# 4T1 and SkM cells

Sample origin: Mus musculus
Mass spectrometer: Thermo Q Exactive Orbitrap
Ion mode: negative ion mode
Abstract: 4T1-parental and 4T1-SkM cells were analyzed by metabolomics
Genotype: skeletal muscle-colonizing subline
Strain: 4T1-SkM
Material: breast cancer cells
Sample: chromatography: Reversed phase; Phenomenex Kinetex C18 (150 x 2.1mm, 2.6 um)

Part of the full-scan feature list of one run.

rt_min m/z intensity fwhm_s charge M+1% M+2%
0.66 558.594 5.0e5 2 - - -
0.66 286.772 4.9e5 2 - - -
0.66 332.798 4.7e5 3 - - -
0.66 568.624 4.6e5 2 - - -
0.66 392.751 4.6e5 2 - - -
0.66 214.836 4.3e5 2 - - -
0.66 282.778 4.3e5 2 - - -
0.66 526.659 4.2e5 2 1 38 99
0.66 408.745 4.2e5 2 - - -
0.66 82.970 4.1e5 2 - - -
0.66 456.701 4.0e5 2 - - -
0.66 340.783 3.9e5 2 - - -
0.66 564.586 3.7e5 2 - - -
0.66 398.741 3.5e5 2 - - -
0.66 506.627 3.4e5 2 - - -
0.66 294.804 3.3e5 2 - - -
0.66 274.792 3.3e5 2 - - -
0.66 440.680 3.2e5 2 - - -
0.66 354.780 3.2e5 2 - - -
0.66 342.734 3.1e5 2 - - -
0.66 572.620 3.1e5 2 - - -
0.66 586.615 3.1e5 2 - - -
0.66 794.424 3.0e5 2 - - -
0.66 379.742 2.9e5 2 - - -
0.66 508.669 2.9e5 2 - - -
0.66 466.704 2.9e5 2 - - -
0.66 515.645 2.9e5 2 1 48 -
0.66 620.547 2.8e5 1 - - -
0.66 584.618 2.8e5 2 - - -
0.66 344.731 2.8e5 2 - - -
0.66 448.668 2.7e5 2 - - -
0.66 618.550 2.7e5 2 - - -
0.66 514.660 2.7e5 2 - - -
0.66 576.566 2.6e5 1 - - -
0.66 530.653 2.5e5 2 1 34 -
0.66 340.830 2.5e5 2 - - -
0.66 485.667 2.5e5 2 - - -
0.66 644.574 2.4e5 2 - - -
0.66 338.833 2.4e5 3 - - -
0.66 518.607 2.4e5 1 - - -
0.66 468.679 2.3e5 2 - - -
0.66 427.708 2.3e5 2 - - -
0.66 380.740 2.3e5 2 - - -
0.66 578.563 2.3e5 1 - - -
0.66 486.666 2.3e5 2 - - -
0.66 588.612 2.3e5 2 - - -
0.66 226.816 2.3e5 1 - - -
0.66 390.710 2.1e5 2 - - -
0.66 397.730 2.1e5 2 - - -
0.66 646.572 2.1e5 2 - - -
0.66 458.651 2.1e5 1 - - -
0.66 398.729 2.1e5 2 - - -
0.66 460.649 2.1e5 2 - - -
0.66 400.692 2.1e5 2 - - -
0.66 484.668 2.1e5 2 - - -
0.66 332.751 2.1e5 2 - - -
0.66 156.877 2.1e5 2 - - -
0.66 566.583 2.0e5 1 - - -
0.66 402.689 2.0e5 2 - - -
0.66 796.420 2.0e5 2 - - -
0.66 498.639 2.0e5 2 - - -
0.66 628.579 1.9e5 1 - - -
0.66 566.626 1.9e5 2 - - -
0.66 573.604 1.9e5 2 - - -
0.66 446.719 1.9e5 2 - - -
0.66 340.737 1.9e5 1 - - -
0.66 544.625 1.8e5 2 - - -
0.66 350.764 1.8e5 2 - - -
0.66 224.819 1.8e5 1 - - -
0.66 470.677 1.8e5 1 - - -
0.66 545.623 1.8e5 2 - - -
0.66 616.553 1.7e5 1 - - -
0.66 702.533 1.7e5 2 - - -
0.66 602.586 1.7e5 2 - - -
0.66 378.744 1.7e5 2 - - -
0.66 426.709 1.6e5 2 - - -
0.66 506.674 1.6e5 2 - - -
0.66 642.577 1.6e5 2 - - -
0.66 520.604 1.5e5 2 - - -
0.66 804.451 1.5e5 1 - - -
0.66 524.663 1.4e5 2 - - -
0.66 455.689 1.4e5 2 - - -
0.66 528.635 1.4e5 1 - - -
0.66 466.681 1.4e5 2 - - -
0.66 760.491 1.4e5 2 - - -
0.66 556.596 1.3e5 1 - - -
0.66 428.706 1.3e5 2 - - -
0.66 516.611 1.3e5 1 - - -
0.66 575.600 1.3e5 2 - - -
0.66 806.449 1.3e5 1 - - -
0.66 412.719 1.3e5 2 - - -
0.66 546.622 1.3e5 1 - - -
0.66 630.577 1.2e5 1 - - -
0.66 574.570 1.2e5 2 - - -
0.66 798.417 1.2e5 2 - - -
0.66 574.616 1.2e5 1 - - -
0.66 700.535 1.2e5 1 - - -
0.66 559.631 1.2e5 2 - - -
0.66 396.792 1.1e5 2 - - -
0.66 555.638 1.1e5 2 - - -
0.66 278.830 5.1e6 2 - - -
0.66 276.833 3.9e6 2 - - -
0.66 280.827 2.4e6 2 - - -
0.66 218.874 2.2e6 2 - - -
0.66 220.871 2.1e6 2 - - -
0.66 336.789 1.7e6 2 - - -
0.66 234.869 1.6e6 3 - - -
0.66 236.866 8.6e5 3 - - -
0.66 454.703 8.6e5 2 - - -
0.66 292.828 7.6e5 2 - - -
0.66 222.868 7.2e5 2 - - -
0.66 108.901 7.0e5 2 - - -
0.66 294.825 6.5e5 2 - - -
0.66 350.786 6.2e5 2 - - -
0.66 404.776 5.8e5 2 - - -
0.66 462.735 5.8e5 2 - - -
0.66 292.846 5.3e5 2 - - -
0.66 412.739 4.9e5 2 - - -
0.66 282.824 4.8e5 2 - - -
0.66 464.732 4.1e5 2 - - -
0.66 450.710 4.0e5 2 - - -
0.66 110.898 4.0e5 2 - - -
0.66 290.848 4.0e5 2 - - -
0.66 580.649 3.9e5 2 - - -
0.66 520.693 3.8e5 2 - - -
0.66 522.691 3.5e5 2 - - -
0.66 402.779 3.5e5 2 - - -
0.66 460.738 2.9e5 2 - - -
0.66 578.652 2.8e5 2 - - -
0.66 420.771 2.7e5 3 - - -
0.66 294.842 2.7e5 2 - - -
0.66 582.646 2.6e5 2 - - -
0.66 350.803 2.6e5 2 - - -
0.66 409.720 2.5e5 1 - - -
0.66 414.735 2.5e5 2 - - -
0.66 472.694 2.4e5 2 - - -
0.66 232.890 2.2e5 2 - - -
0.66 358.835 2.2e5 2 - - -
0.66 478.730 2.2e5 2 - - -
0.66 292.807 2.2e5 2 - - -
0.66 524.687 2.1e5 2 - - -
0.66 418.774 2.1e5 3 - - -
0.66 352.763 2.1e5 2 - - -
0.66 504.678 2.1e5 2 - - -
0.66 410.721 2.0e5 2 - - -
0.66 408.723 2.0e5 2 - - -
0.66 282.872 2.0e5 3 - - -
0.66 448.716 1.9e5 2 - - -
0.66 352.800 1.9e5 1 - - -
0.66 466.730 1.8e5 2 - - -
0.66 362.830 1.7e5 2 - - -
0.66 480.727 1.6e5 2 - - -
0.66 501.673 1.6e5 2 - - -
0.66 584.596 1.6e5 1 - - -
0.66 418.792 1.5e5 2 - - -
0.66 458.697 1.5e5 1 - - -
0.66 462.646 1.5e5 2 - - -
0.66 557.635 1.5e5 2 - - -
0.66 518.696 1.5e5 2 - - -
0.66 174.930 1.5e5 2 - - -
0.66 163.839 1.5e5 1 - - -
0.66 586.593 1.4e5 1 - - -
0.66 476.733 1.4e5 2 - - -
0.66 526.638 1.4e5 2 - - -
0.66 536.688 1.3e5 2 - - -
0.66 418.752 1.3e5 1 - - -
0.66 398.789 1.3e5 3 - - -
0.66 497.657 1.3e5 1 - - -
0.66 576.655 1.3e5 2 - - -
0.66 383.758 1.2e5 2 - - -
0.66 166.860 1.2e5 2 - - -
0.66 594.625 1.2e5 2 - - -
0.66 422.768 1.2e5 3 - - -
0.66 476.751 1.2e5 1 - - -
0.66 354.760 1.2e5 2 - - -
0.66 508.624 1.2e5 2 - - -
0.66 165.836 1.1e5 2 - - -
0.67 215.032 3.3e6 2 1 6 32
0.67 286.862 2.9e6 2 - - -
0.67 288.859 2.9e6 2 - - -
0.67 116.971 2.4e6 3 - - -
0.67 160.914 1.5e6 3 - - -
0.67 346.817 1.2e6 2 - - -
0.67 162.912 1.1e6 3 - - -
0.67 344.820 9.8e5 2 - - -
0.67 290.856 8.8e5 2 - - -
0.67 118.968 8.3e5 2 - - -
0.67 222.915 5.9e5 3 - - -
0.67 300.877 5.7e5 2 - - -
0.67 302.874 5.6e5 2 - - -
0.67 348.815 5.6e5 2 - - -
0.67 302.856 5.2e5 3 - - -
0.67 242.918 4.4e5 2 - - -
0.67 472.763 4.0e5 2 - - -
0.67 406.773 4.0e5 2 - - -
0.67 360.833 3.5e5 2 - - -
0.67 244.915 3.4e5 2 - - -
0.67 304.853 3.3e5 3 - - -
0.67 412.808 3.2e5 2 - - -
0.67 217.048 3.2e5 2 - - -
0.67 360.815 3.1e5 3 - - -
0.67 362.812 3.0e5 3 - - -
0.67 234.886 2.6e5 2 - - -
0.67 588.681 2.5e5 2 - - -
0.67 590.678 2.4e5 2 - - -
0.67 470.766 2.2e5 2 - - -
0.67 474.761 2.1e5 2 - - -
0.67 532.719 1.9e5 2 - - -
0.67 304.871 1.9e5 2 - - -
0.67 592.673 1.7e5 2 - - -
0.67 304.833 1.6e5 2 - - -
0.67 428.820 1.6e5 2 - - -
0.67 428.803 1.6e5 2 - - -
0.67 302.836 1.5e5 2 - - -
0.67 528.724 1.5e5 2 - - -
0.67 385.755 1.5e5 1 - - -
0.67 478.708 1.4e5 2 - - -
0.67 181.965 1.4e5 2 - - -
0.67 362.792 1.3e5 2 - - -
0.67 420.750 1.3e5 2 - - -
0.67 488.758 1.3e5 3 - - -
0.67 486.780 1.2e5 2 - - -
0.67 534.712 1.2e5 2 - - -
0.67 176.909 1.1e5 2 - - -
0.67 364.809 1.1e5 3 - - -
0.67 544.739 1.1e5 2 - - -
0.68 102.955 2.2e7 3 1 1 34
0.68 296.890 2.5e6 2 - - -
0.68 228.903 2.3e6 2 - - -
0.68 164.956 2.0e6 5 - - -
0.68 298.888 1.6e6 2 1 3 12
0.68 230.900 1.5e6 2 - - -
0.68 244.898 1.0e6 2 - - -
0.68 354.849 8.4e5 2 - - -
0.68 356.846 8.3e5 2 - - -
0.68 310.906 7.2e5 2 - - -
0.68 181.071 6.4e5 1 - - -
0.68 179.055 6.4e5 2 - - -
0.68 124.006 5.8e5 2 - - -
0.68 225.061 5.4e5 2 - - -
0.68 312.903 4.8e5 2 - - -
0.68 312.885 4.3e5 2 - - -
0.68 414.805 4.2e5 2 - - -
0.68 246.895 3.5e5 2 - - -
0.68 424.834 3.3e5 2 - - -
0.68 368.864 3.3e5 2 - - -
0.68 370.844 3.1e5 2 - - -
0.68 370.862 3.0e5 2 - - -
0.68 145.061 2.8e5 2 - - -
0.68 482.792 2.7e5 1 - - -
0.68 540.751 2.6e5 1 - - -
0.68 530.722 2.5e5 2 - - -
0.68 358.845 2.2e5 1 - - -
0.68 232.897 2.2e5 2 - - -
0.68 480.795 2.0e5 1 - - -
0.68 372.841 1.9e5 2 - - -
0.68 436.852 1.7e5 1 - - -
0.68 438.849 1.7e5 1 - - -
0.68 314.882 1.6e5 2 - - -
0.68 542.747 1.6e5 1 - - -
0.68 290.903 1.5e5 2 - - -
0.68 430.800 1.5e5 2 - - -
0.68 496.809 1.4e5 1 - - -
0.68 312.865 1.3e5 2 - - -
0.68 118.930 1.3e5 3 - - -
0.68 600.706 1.2e5 1 - - -
0.68 142.974 1.2e5 5 - - -
0.68 392.909 1.2e5 2 - - -
0.68 125.034 1.2e5 8 - - -
0.68 186.956 1.2e5 2 - - -
0.68 554.767 1.1e5 1 - - -
0.68 170.943 1.5e6 3 - - -
0.68 364.878 7.5e5 3 - - -
0.68 252.947 7.0e5 4 - - -
0.68 378.894 5.0e5 2 - - -
0.68 366.875 4.9e5 3 - - -
0.68 232.944 4.7e5 6 - - -
0.68 172.940 4.4e5 4 - - -
0.68 422.837 3.3e5 2 - - -
0.68 184.959 3.1e5 3 - - -
0.68 380.891 2.8e5 2 - - -
0.68 446.881 2.3e5 3 - - -
0.68 254.944 2.2e5 3 - - -
0.68 380.873 2.0e5 3 - - -
0.68 490.824 1.9e5 2 - - -
0.68 550.780 1.8e5 2 - - -
0.68 492.821 1.7e5 2 - - -
0.68 186.938 1.4e5 3 - - -
0.68 608.738 1.3e5 2 - - -
0.68 548.783 1.3e5 2 - - -
0.68 618.768 1.1e5 2 - - -
0.69 238.932 2.5e6 5 1 4 32
0.69 254.926 6.3e5 5 - - -
0.69 178.972 3.4e5 4 - - -
0.69 434.862 2.5e5 3 - - -
0.69 334.951 2.1e5 4 - - -
0.69 448.878 1.7e5 2 - - -
0.69 560.809 1.4e5 2 - - -
0.69 558.812 1.3e5 2 - - -
0.69 320.935 8.2e5 4 1 6 32
0.69 432.865 3.6e5 3 - - -
0.69 500.853 2.4e5 5 - - -
0.69 82.953 2.1e5 3 - - -
0.69 246.960 1.5e5 4 - - -
0.70 514.868 1.7e5 3 - - -
0.70 502.850 1.6e5 5 - - -
0.71 402.938 2.1e5 3 - - -
0.71 570.837 1.2e5 5 - - -
0.71 636.828 1.1e5 4 - - -
0.71 306.919 2.2e6 5 1 4 30
0.71 374.907 1.3e6 5 1 7 29
0.71 388.922 6.9e5 4 - - -
0.71 322.914 3.9e5 5 - - -
0.71 390.920 2.1e5 4 - - -
0.71 568.840 2.0e5 5 - - -
0.71 538.913 1.8e5 3 - - -
0.71 470.925 1.7e5 4 - - -
0.71 582.856 1.7e5 3 - - -
0.72 456.910 5.5e5 4 1 9 33
0.72 112.984 3.5e7 5 1 2 1
0.72 127.000 8.0e6 4 1 3 1
0.72 262.976 2.7e6 3 1 5 2
0.72 330.964 2.6e6 3 1 6 2
0.72 398.951 1.9e6 3 1 7 3
0.72 141.016 9.0e5 4 - - -
0.72 442.894 8.1e5 4 1 8 34
0.72 344.979 7.4e5 3 1 8 -
0.72 276.992 6.1e5 3 1 8 -
0.72 412.967 6.0e5 2 1 10 -
0.72 510.882 5.8e5 4 1 9 34
0.72 480.954 5.3e5 2 1 12 -
0.72 548.942 4.8e5 2 1 10 -
0.72 524.897 4.4e5 3 1 9 34
0.72 592.885 3.5e5 3 1 14 28
0.72 616.929 3.1e5 2 1 9 -
0.72 209.004 3.0e5 3 - - -
0.72 390.902 2.2e5 4 - - -
0.72 494.970 1.6e5 2 - - -
0.72 562.958 1.6e5 2 - - -
0.72 606.901 1.5e5 3 - - -
0.72 358.995 1.5e5 3 - - -
0.72 684.917 1.4e5 2 - - -
0.72 426.982 1.4e5 3 - - -
0.72 630.945 1.1e5 2 - - -
0.73 248.960 7.4e6 4 1 5 2
0.73 316.948 5.5e6 3 1 6 2
0.73 180.972 4.3e6 4 1 3 1
0.73 384.936 3.0e6 3 1 7 3
0.73 194.988 1.4e6 4 1 4 -
0.73 466.938 1.3e6 2 1 10 4
0.73 534.926 9.4e5 2 1 10 3
0.73 602.914 5.5e5 2 1 12 -
0.73 670.901 2.6e5 2 - - -
0.73 76.987 2.5e5 5 - - -
0.73 656.886 2.3e5 2 - - -
0.73 646.857 2.2e5 3 1 18 39
0.73 660.873 2.2e5 3 1 14 42
0.73 414.925 2.0e5 3 - - -
0.73 482.913 1.8e5 3 - - -
0.73 550.900 1.7e5 2 - - -
0.73 346.938 1.6e5 3 - - -
0.73 738.889 1.4e5 2 - - -
0.73 458.889 1.4e5 4 - - -
0.73 728.861 1.3e5 3 - - -
0.73 618.888 1.2e5 2 - - -
0.73 452.923 1.8e6 3 1 8 3
0.73 520.910 1.1e6 3 1 9 4
0.73 588.898 6.3e5 2 1 10 5
0.73 578.869 3.9e5 4 - - -
0.73 714.845 1.4e5 3 - - -
0.73 604.872 1.3e5 3 - - -
0.73 724.873 1.2e5 2 - - -
0.73 580.866 1.2e5 3 - - -
0.74 332.922 4.2e5 3 1 7 -
0.74 400.909 3.4e5 3 1 8 -
0.74 468.897 3.0e5 3 - - -
0.74 246.945 2.8e5 3 - - -
0.74 84.989 2.5e5 6 - - -
0.74 536.885 2.2e5 3 - - -
0.74 314.932 1.8e5 3 - - -
0.74 672.859 1.1e5 2 - - -
0.75 264.935 3.1e5 3 - - -
0.75 156.974 2.6e5 5 - - -
0.75 322.893 2.0e5 5 - - -
0.75 390.881 1.5e5 5 - - -
0.75 458.868 1.5e5 4 - - -
0.75 526.855 1.3e5 4 - - -
0.75 254.906 1.2e5 6 - - -
0.76 174.955 4.3e6 2 1 3 -
0.76 242.943 9.7e5 2 - - -
0.76 188.971 6.8e5 1 - - -
0.76 128.958 4.7e5 4 - - -
0.76 397.889 4.3e5 1 - - -
0.76 328.904 4.3e5 2 - - -
0.76 310.931 4.1e5 2 - - -
0.76 396.891 3.2e5 1 - - -
0.76 226.966 3.0e5 2 - - -
0.76 378.919 3.0e5 1 - - -
0.76 387.861 2.8e5 2 - - -
0.76 206.944 2.1e5 2 - - -
